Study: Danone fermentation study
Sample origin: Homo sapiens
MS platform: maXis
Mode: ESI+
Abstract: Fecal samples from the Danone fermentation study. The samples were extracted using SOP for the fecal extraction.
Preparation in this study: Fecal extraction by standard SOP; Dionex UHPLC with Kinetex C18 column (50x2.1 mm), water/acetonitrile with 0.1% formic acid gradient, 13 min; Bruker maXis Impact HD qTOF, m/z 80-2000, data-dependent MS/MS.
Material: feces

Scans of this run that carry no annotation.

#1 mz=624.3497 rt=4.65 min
strong (>30%): 624.353
medium (5-30%): 622.026 621.436 621.396 621.293 607.447 607.342 529.146 515.375 467.197 440.212 424.206 406.193 391.169 365.146 362.230 337.112 312.127 261.848 211.120 197.131 191.105 189.122 185.095 180.183 155.079 142.948 142.081

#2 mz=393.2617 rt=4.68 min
strong (>30%): 393.262
medium (5-30%): 391.248 337.109 293.179 253.136 145.104
weak (<5%): 391.196 391.094 380.093 377.185 373.274 363.159 350.865 337.236 278.252 259.281 247.126 232.006 230.151 222.149 193.119 185.093 163.113 151.117 148.110 132.074 122.080 99.078

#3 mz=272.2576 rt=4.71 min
strong (>30%): 272.260
medium (5-30%): 269.179 254.256 248.021 215.032 212.238 209.151 175.146 139.169 118.929
weak (<5%): 262.177 247.136 189.163 155.107 155.085 135.111 130.041 124.046 104.070 85.102

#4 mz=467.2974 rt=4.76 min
strong (>30%): 467.298
medium (5-30%): 465.275 295.151
weak (<5%): 465.381 465.322 465.224 451.204 449.274 448.263 433.252 430.256 417.232 409.121 382.369 367.057 365.269 364.221 341.770 297.171 296.157 267.140 267.112 233.075 197.015 178.096 163.054 151.110 125.057

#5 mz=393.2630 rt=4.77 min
strong (>30%): 393.261 391.282 373.273 355.264
medium (5-30%): 391.206 376.292 375.278 374.276 356.265 338.251 337.251 327.269 247.174 215.178 213.163 199.154 159.115 147.117 145.102 133.100
weak (<5%): 357.268 309.259 217.155 193.123 181.124 161.128 149.131 119.085

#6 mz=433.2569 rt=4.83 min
strong (>30%): 433.257
medium (5-30%): 415.268 331.223
weak (<5%): 431.248 426.248 423.187 415.305 401.069 399.326 375.181 346.712 339.211 333.686 332.232 331.193 297.088 291.192 238.047 235.127 226.952 217.145 189.012 182.079 158.078 150.106 137.046 133.065 123.078

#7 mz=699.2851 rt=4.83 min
strong (>30%): 699.284 563.262 562.262 503.244
medium (5-30%): 697.462 695.436 564.267 504.241 451.286 444.234 431.217 422.177 396.897 387.199 383.198 354.206 337.096 227.128
weak (<5%): 696.257 695.500 661.364 450.259 432.156 419.145 375.117 164.912 154.081 87.044

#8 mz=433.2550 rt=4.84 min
strong (>30%): 433.256
medium (5-30%): 431.306 431.244 430.289 209.131
weak (<5%): 431.746 413.360 409.048 399.322 391.197 381.337 373.232 365.112 363.311 363.182 355.225 338.048 332.222 331.228 318.989 309.221 268.128 237.156 227.175 195.125 169.104 131.092 85.966

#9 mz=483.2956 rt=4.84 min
strong (>30%): 483.292 395.205
medium (5-30%): 481.289 473.040 459.341 441.181 435.289 435.250 435.205 396.223 396.194 393.190 393.132 390.049 383.247 295.154 281.856 281.204 241.190 201.164 200.970 195.057 191.087 182.054 179.140 161.130 125.021 97.102

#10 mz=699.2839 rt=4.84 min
strong (>30%): 699.283 563.263 562.258
medium (5-30%): 600.872 572.389 564.264 561.978 504.249 503.246 435.182 429.218 356.801 137.026
weak (<5%): 697.318 581.244 562.459 551.206 511.416 488.207 445.308 445.241 413.175 390.246 369.194 357.283 349.207 272.109 171.102

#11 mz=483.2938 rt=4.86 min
strong (>30%): 483.292 395.207
medium (5-30%): 481.283 481.253 481.225 480.296 466.285 448.149 435.273 418.350 396.218 393.187 384.043 383.340 337.098 296.153 295.153 266.147 195.065 182.053 139.038
weak (<5%): 463.360 445.284 363.791 332.115 265.154 219.140 138.067

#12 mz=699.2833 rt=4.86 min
strong (>30%): 699.288 563.260 503.245
medium (5-30%): 697.326 564.268 562.260 504.250
weak (<5%): 697.398 696.373 693.399 639.437 604.941 563.342 548.374 523.301 506.245 503.531 487.156 444.232 402.119 367.238 319.124 276.179 272.186 258.926 247.093 205.048 121.105
